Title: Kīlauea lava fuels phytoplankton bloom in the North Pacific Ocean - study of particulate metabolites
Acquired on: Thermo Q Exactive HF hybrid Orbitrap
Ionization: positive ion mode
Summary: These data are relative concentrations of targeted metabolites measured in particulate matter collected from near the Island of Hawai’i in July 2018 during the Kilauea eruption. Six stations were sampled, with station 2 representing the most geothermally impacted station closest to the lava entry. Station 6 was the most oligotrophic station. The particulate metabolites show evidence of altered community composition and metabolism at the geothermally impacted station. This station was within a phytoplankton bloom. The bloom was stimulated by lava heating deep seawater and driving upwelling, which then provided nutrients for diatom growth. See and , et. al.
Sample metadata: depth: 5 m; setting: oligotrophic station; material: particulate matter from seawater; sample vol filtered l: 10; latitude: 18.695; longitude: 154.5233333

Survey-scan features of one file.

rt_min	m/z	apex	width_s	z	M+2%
7.36	111.522	5.2e4	11	-	-
7.36	223.064	3.5e4	3	-	-
7.36	99.014	3.8e4	1	-	-
7.37	197.020	5.2e4	5	-	-
7.37	111.021	5.3e5	5	-	-
7.37	188.563	2.1e5	3	-	-
7.37	356.279	4.5e4	3	-	-
7.38	198.017	3.7e4	8	-	-
7.39	156.991	2.2e5	7	-	-
7.39	141.983	5.3e4	4	-	-
7.39	236.071	3.9e4	25	-	-
7.40	124.041	2.6e5	11	-	-
7.40	198.185	4.6e4	4	-	-
7.41	216.196	1.7e5	3	1	-
7.41	303.884	1.3e5	3	-	-
7.41	212.446	4.6e4	2	-	-
7.41	535.839	5.0e4	2	-	-
7.42	125.038	3.2e5	78	-	-
7.42	188.563	2.0e5	4	-	-
7.42	494.812	6.2e4	2	-	-
7.42	169.009	6.0e4	25	-	-
7.42	531.844	4.4e4	3	-	-
7.42	170.469	1.4e5	3	-	-
7.42	228.933	1.3e5	2	-	-
7.42	190.983	7.5e4	3	-	-
7.42	275.889	7.0e4	3	-	-
7.42	508.828	6.8e4	2	-	-
7.42	536.823	4.0e4	3	-	-
7.42	227.935	3.3e4	2	-	-
7.43	167.143	6.5e4	3	-	-
7.43	183.988	5.3e4	14	-	-
7.43	111.521	3.8e4	4	-	-
7.43	102.301	3.2e4	15	-	-
7.43	199.029	4.3e5	343	-	-
7.43	171.006	2.0e5	518	-	-
7.43	184.030	1.5e5	242	-	-
7.43	116.144	5.2e4	26	-	-
7.44	185.154	5.9e4	4	-	-
7.44	222.633	5.9e4	5	-	-
7.44	300.106	4.2e4	33	-	-
7.44	149.133	3.4e4	3	-	-
7.44	102.092	7.2e4	6	-	-
7.44	304.690	3.8e4	14	-	-
7.45	199.566	7.5e4	21	-	-
7.45	183.034	5.5e4	78	-	-
7.45	102.042	5.4e4	6	-	-
7.45	95.044	4.6e5	150	-	-
7.45	166.064	3.0e5	171	-	-
7.47	168.016	4.8e5	556	-	-
7.47	156.991	2.1e5	3	-	-
7.48	102.026	5.8e4	4	-	-
7.48	220.079	1.1e5	27	-	-
7.48	197.020	5.0e4	3	-	-
7.48	111.522	4.5e4	5	-	-
7.49	260.113	1.4e5	34	-	-
7.49	165.070	1.3e5	143	-	-
7.50	188.563	1.8e5	2	-	-
7.51	149.023	2.8e5	65	1	-
7.51	197.020	5.1e4	6	-	-
7.51	342.812	3.3e4	98	-	-
7.52	222.633	6.4e4	9	-	-
7.52	180.574	4.1e4	12	-	-
7.52	125.045	3.8e4	8	-	-
7.53	120.024	7.1e4	31	-	-
7.53	111.021	5.2e5	8	-	-
7.53	109.042	9.3e4	111	-	-
7.53	102.042	5.1e4	3	-	-
7.54	102.092	8.1e4	2	-	-
7.54	218.157	5.0e4	4	-	-
7.54	188.563	2.4e5	7	-	-
7.54	209.077	1.0e5	8	-	-
7.54	286.157	8.5e4	3	-	-
7.55	111.522	4.8e4	2	-	-
7.55	99.988	4.2e4	12	-	-
7.55	156.991	2.1e5	2	-	-
7.55	330.180	3.6e4	4	-	-
7.56	180.574	3.8e4	4	-	-
7.57	209.077	7.2e4	2	-	-
7.57	141.984	5.2e4	10	-	-
7.57	111.522	4.6e4	2	-	-
7.58	173.960	3.2e4	12	-	-
7.59	131.534	3.0e5	74	-	-
7.59	218.157	4.4e4	4	-	-
7.59	124.041	2.5e5	10	-	-
7.59	104.532	6.7e4	101	-	-
7.59	329.174	5.3e4	3	-	-
7.59	155.987	4.1e4	281	-	-
7.60	95.050	3.2e5	17	-	-
7.60	156.991	1.9e5	2	-	-
7.60	484.270	1.0e5	3	1	-
7.61	102.092	7.5e4	5	-	-
7.61	107.049	4.1e4	6	-	-
7.62	111.021	4.9e5	5	-	-
7.62	222.635	5.8e4	5	-	-
7.63	141.984	5.3e4	19	-	-
7.64	156.991	2.2e5	3	-	-
7.64	197.020	4.5e4	5	-	-
7.64	218.157	4.4e4	21	-	-
7.65	167.548	7.7e4	5	-	-
7.65	111.522	4.0e4	2	-	-
7.65	143.562	3.3e4	5	-	-
7.66	198.185	6.9e4	3	-	-
7.66	115.060	4.7e4	7	-	-
7.66	176.554	3.3e4	17	-	-
7.66	131.035	3.3e4	15	-	-
7.66	165.068	2.6e5	224	-	-
7.66	126.005	8.3e4	67	-	-
7.66	267.159	5.4e4	3	-	-
7.67	111.021	5.0e5	3	-	-
7.67	202.217	7.9e4	26	-	-
7.67	188.599	5.5e4	2	-	-
7.67	183.988	5.3e4	8	-	-
7.67	156.991	2.2e5	3	-	-
7.67	169.159	4.0e4	3	-	-
7.68	197.154	1.6e5	3	-	-
7.68	102.092	7.6e4	4	-	-
7.68	214.180	5.8e4	7	-	-
7.69	111.021	4.9e5	3	-	-
7.69	99.014	4.3e4	10	-	-
7.70	111.522	4.6e4	7	-	-
7.71	197.020	4.2e4	5	-	-
7.71	198.017	3.9e4	16	-	-
7.72	156.991	2.2e5	1	-	-
7.73	302.233	4.8e4	3	-	-
7.73	180.544	3.5e4	46	-	-
7.73	200.586	3.4e4	6	-	-
7.74	209.077	1.3e5	3	-	-
7.74	222.635	5.1e4	8	-	-
7.74	95.050	2.8e5	5	-	-
7.75	209.573	4.1e4	3	-	-
7.75	320.057	3.6e4	12	-	-
7.75	176.554	3.4e4	5	-	-
7.75	180.073	4.1e5	5	2	-
7.75	124.041	2.4e5	9	-	-
7.75	293.999	6.6e4	4	-	-
7.76	102.533	3.9e5	224	-	-
7.76	188.563	3.9e5	7	-	-
7.76	339.069	1.9e5	5	1	-
7.76	167.548	1.4e5	4	-	-
7.76	209.077	1.3e5	3	-	-
7.76	274.090	1.1e5	4	2	-
7.76	380.095	8.5e4	4	-	-
7.76	262.049	7.4e4	6	-	-
7.76	102.092	7.1e4	3	-	-
7.76	189.065	3.8e4	4	-	-
7.76	354.089	3.5e4	16	-	-
7.76	329.040	3.4e4	6	-	-
7.77	111.021	4.9e5	4	-	-
7.77	196.048	3.4e5	7	-	-
7.77	189.060	1.3e5	5	2	-
7.77	372.063	6.0e4	4	-	-
7.77	317.091	4.7e4	5	-	-
7.77	132.035	4.1e4	13	-	-
7.77	215.980	2.1e5	141	-	-
7.77	181.072	5.4e4	7	-	-
7.77	236.072	3.3e4	25	-	-
7.78	124.045	6.7e4	1	-	-
7.78	95.546	5.2e4	11	-	-
7.78	111.522	4.5e4	3	-	-
7.78	117.028	4.3e4	8	-	-
7.78	200.988	3.4e4	22	-	-
7.79	102.092	7.1e4	4	-	-
7.79	293.827	3.6e4	42	-	-
7.79	197.020	3.8e4	3	-	-
7.80	102.042	7.1e4	12	-	-
7.80	122.558	3.4e4	5	-	-
7.80	101.769	3.3e4	4	-	-
7.80	156.991	2.0e5	2	-	-
7.81	198.017	3.7e4	13	-	-
7.81	118.047	3.4e4	10	-	-
7.81	181.048	1.3e5	22	-	-
7.81	244.227	7.0e4	16	-	-
7.81	102.043	5.1e4	2	-	-
7.82	589.302	6.2e4	3	-	-
7.82	357.168	5.2e4	3	-	-
7.82	102.026	4.7e4	4	-	-
7.83	111.021	4.6e5	5	-	-
7.83	309.131	2.2e5	3	-	-
7.83	304.175	1.1e5	3	-	-
7.83	113.060	8.3e4	4	-	-
7.83	156.991	2.2e5	2	-	-
7.84	276.015	5.1e4	10	-	-
7.84	197.020	4.5e4	2	-	-
7.84	304.690	3.4e4	9	-	-
7.85	221.154	5.0e4	3	-	-
7.86	188.563	2.1e5	2	-	-
7.86	239.164	3.4e4	5	-	-
7.86	156.991	2.0e5	2	-	-
7.86	111.522	5.2e4	11	-	-
7.87	102.092	6.7e4	4	-	-
7.87	180.574	3.8e4	4	-	-
7.88	225.055	3.8e4	3	-	-
7.89	290.269	4.8e4	10	-	-
7.89	188.563	1.7e5	3	-	-
7.89	262.238	1.0e5	12	-	-
7.90	197.020	5.3e4	4	-	-
7.90	179.126	3.2e4	4	-	-
7.90	166.071	3.3e4	21	-	-
7.91	183.988	4.6e4	8	-	-
7.92	151.148	4.2e4	3	-	-
7.92	272.186	3.9e5	3	1	-
7.92	124.041	2.2e5	13	-	-
7.92	300.217	1.6e5	3	1	-
7.92	277.141	5.3e4	3	-	-
7.93	195.138	1.0e5	4	-	-
7.93	208.596	7.9e4	2	-	-
7.94	156.991	2.2e5	5	-	-
7.94	353.157	8.5e4	3	-	-
7.95	348.202	9.9e4	3	-	-
7.95	314.233	5.1e4	3	-	-
7.95	260.122	3.7e4	3	-	-
7.96	266.173	1.9e5	3	-	-
7.96	180.175	1.1e5	3	-	-
7.96	182.599	3.3e4	2	-	-
7.96	198.185	1.9e5	3	1	-
7.96	197.020	5.3e4	5	-	-
7.96	245.175	5.1e4	3	-	-
7.96	181.159	4.5e4	4	-	-
7.96	163.148	4.0e4	3	-	-
7.97	289.248	1.6e5	3	-	-
7.97	102.027	6.4e4	5	-	-
7.97	209.154	4.3e4	6	-	-
7.97	183.988	4.3e4	4	-	-
7.98	358.175	1.2e5	3	-	-
7.98	102.092	6.7e4	6	-	-
7.98	236.085	6.4e4	3	-	-
7.98	312.169	3.5e4	2	-	-
7.98	98.512	4.1e5	24	-	-
7.98	156.991	1.9e5	1	-	-
7.98	243.159	6.8e4	2	-	-
7.98	179.086	3.8e4	2	-	-
7.99	167.143	3.5e4	3	-	-
8.00	95.050	2.6e5	12	-	-
8.00	351.159	6.4e4	3	-	-
8.00	196.597	6.1e4	2	-	-
8.00	97.515	4.1e4	50	-	-
8.00	176.083	3.9e4	2	-	-
8.00	231.159	1.4e5	3	-	-
8.01	188.563	2.0e5	3	-	-
8.02	200.991	4.6e4	11	-	-
8.02	156.991	1.9e5	2	-	-
8.02	168.010	7.1e4	337	-	-
8.02	214.986	5.4e4	48	-	-
8.03	149.023	4.1e5	8	1	-
8.03	177.055	1.6e5	5	1	-
8.03	155.991	1.2e5	417	-	-
8.03	190.050	6.7e4	6	-	-
8.04	156.991	1.9e5	3	-	-
8.04	223.096	1.1e5	6	1	-
8.04	111.522	4.5e4	2	-	-
8.04	261.128	5.5e4	2	-	-
8.04	113.518	3.3e4	10	-	-
8.05	124.045	7.1e4	2	-	-
8.05	197.020	5.5e4	2	-	-
8.05	239.164	3.9e4	3	-	-
8.05	408.238	3.7e4	3	-	-
8.06	188.563	2.0e5	3	-	-
8.06	102.092	6.1e4	4	-	-
8.06	215.164	4.8e4	3	-	-
8.06	221.154	4.1e4	5	-	-
8.06	111.522	3.5e4	2	-	-
8.06	179.107	3.3e4	58	-	-
8.07	219.187	6.0e5	3	1	-
8.08	125.038	2.5e5	112	-	-
8.08	222.635	6.3e4	10	-	-
8.08	195.102	4.4e4	25	-	-
8.08	131.035	3.9e4	9	-	-
8.08	180.574	3.6e4	14	-	-
8.08	190.541	3.7e4	9	-	-
8.09	95.050	2.5e5	10	-	-
8.09	188.563	2.2e5	3	-	-
8.09	197.020	4.6e4	3	-	-
8.10	156.991	2.1e5	4	-	-
8.10	331.190	4.4e4	2	-	-
8.12	188.563	2.4e5	7	-	-
8.12	183.988	4.9e4	9	-	-
8.12	430.283	1.1e5	5	-	-
8.12	251.200	5.3e4	7	-	-
8.12	141.983	5.2e4	36	-	-
8.12	214.986	4.8e4	28	-	-
8.12	340.815	3.4e4	23	-	-
8.12	432.280	3.3e4	5	-	-
8.14	111.021	5.0e5	11	-	-
8.14	115.060	3.3e4	10	-	-
8.14	209.077	9.7e4	12	-	-
8.15	200.991	4.5e4	6	-	-
8.15	222.634	5.9e4	3	-	-
8.15	197.020	4.7e4	3	-	-
8.16	111.522	6.3e4	4	-	-
8.16	99.014	3.4e4	9	-	-
8.16	114.017	3.3e4	11	-	-
8.18	124.041	1.9e5	9	-	-
8.18	102.092	7.8e4	4	-	-
8.19	181.159	6.1e4	3	-	-
8.19	156.991	1.9e5	5	-	-
8.19	199.169	7.3e4	3	-	-
8.19	222.635	6.2e4	2	-	-
8.19	331.248	4.1e4	5	-	-
8.19	225.148	4.0e4	16	-	-
8.20	104.031	6.0e5	476	-	-
8.20	197.020	4.7e4	4	-	-
8.20	181.090	1.2e5	19	-	-
8.21	102.092	7.2e4	1	-	-
8.21	325.125	4.0e4	14	-	-
8.24	200.991	4.6e4	11	-	-
8.24	304.690	3.4e4	7	-	-
8.25	225.196	3.1e5	19	-	-
8.25	95.049	1.9e5	2	-	-
8.25	116.053	1.3e5	26	-	-
8.25	285.137	1.0e5	18	-	-
8.25	197.020	5.5e4	9	-	-
8.25	183.988	5.1e4	9	-	-
8.26	230.248	3.4e4	11	-	-
8.27	226.199	5.4e4	18	-	-
8.27	180.574	3.7e4	9	-	-
8.28	172.115	4.6e4	20	-	-
8.29	111.522	4.3e4	4	-	-
8.30	102.092	6.4e4	7	-	-
8.31	101.769	3.5e4	29	-	-
8.31	115.059	4.0e4	16	-	-
8.31	131.035	3.4e4	26	-	-
8.32	269.211	8.0e4	7	-	-
8.32	169.009	6.3e4	51	-	-
8.33	223.162	2.5e5	24	1	-
8.34	201.150	3.3e4	42	-	-
8.35	143.562	3.5e4	16	-	-
8.37	209.077	1.1e5	7	-	-
8.37	102.092	6.8e4	2	-	-
8.37	111.021	5.1e5	9	-	-
8.37	183.136	6.4e4	20	-	-
8.38	218.157	3.4e4	3	-	-
8.38	95.050	4.0e5	10	-	-
8.38	262.049	7.3e4	5	-	-
8.38	372.063	5.8e4	13	-	-
8.38	190.058	5.7e4	12	-	-
8.38	185.115	4.6e4	8	-	-
8.38	128.107	3.9e4	18	-	-
8.38	317.091	3.8e4	4	-	-
8.38	214.064	3.3e4	3	-	-
8.39	208.575	8.3e5	18	2	-
8.39	141.000	6.6e5	25	-	-
8.39	370.066	1.7e5	17	-	-
8.39	216.096	1.1e5	20	-	-
8.39	274.090	1.0e5	6	2	-
8.39	181.072	6.8e4	3	-	-
8.39	160.023	5.2e4	16	-	-
8.39	228.232	4.6e4	12	-	-
8.39	236.071	4.5e4	6	-	-
8.39	320.057	4.3e4	10	-	-
8.39	329.040	3.4e4	6	-	-
8.39	215.089	1.5e5	15	-	-
8.39	167.548	1.2e5	14	-	-
8.39	279.159	9.1e4	16	-	-
8.39	216.094	7.6e4	20	-	-
8.39	148.112	7.0e4	24	-	-
8.39	222.635	6.9e4	7	-	-
8.39	187.126	4.8e4	11	-	-
8.39	171.099	3.6e4	27	-	-
8.40	180.574	5.3e4	5	-	-
8.40	260.258	3.7e4	7	-	-
8.40	142.004	5.3e4	14	-	-
8.40	111.522	4.4e4	8	-	-
8.41	156.991	1.8e5	4	-	-
8.41	102.092	7.5e4	3	-	-
8.41	159.030	6.7e4	16	-	-
8.41	183.988	4.3e4	3	-	-
8.42	98.512	4.0e5	15	-	-
8.42	319.054	2.8e5	23	-	-
8.42	279.093	3.7e4	3	-	-
8.42	140.143	3.3e4	28	-	-
8.42	196.550	5.2e4	15	-	-
8.43	124.041	2.0e5	14	-	-
8.43	104.071	7.6e4	473	-	-
8.43	90.009	3.5e4	10	-	-
8.43	157.083	3.3e4	17	-	-
8.44	188.563	3.3e5	12	-	-
8.44	197.020	6.0e4	6	-	-
8.44	415.232	4.8e4	3	-	-
8.44	156.991	1.8e5	2	-	-
8.44	181.048	1.6e5	42	-	-
8.44	209.077	1.3e5	6	-	-
8.44	102.092	7.0e4	1	-	-
8.44	209.573	4.4e4	15	-	-
8.44	450.270	4.0e4	2	-	-
8.44	180.544	3.5e4	22	-	-
8.45	211.169	4.1e4	12	-	-
8.45	180.574	3.6e4	6	-	-
8.45	200.586	3.4e4	15	-	-
8.45	96.053	3.4e4	17	-	-
8.45	111.023	3.3e4	6	-	-
8.45	124.045	5.3e4	7	-	-
8.45	176.554	4.0e4	9	-	-
8.46	228.196	4.3e5	8	1	-
8.46	111.522	4.6e4	3	-	-
8.46	193.159	4.0e4	9	-	-
8.46	250.178	3.7e4	8	-	-
8.47	198.017	3.8e4	7	-	-
8.48	111.522	4.9e4	2	-	-
8.49	111.021	4.7e5	9	-	-
8.50	111.541	3.3e5	279	-	-
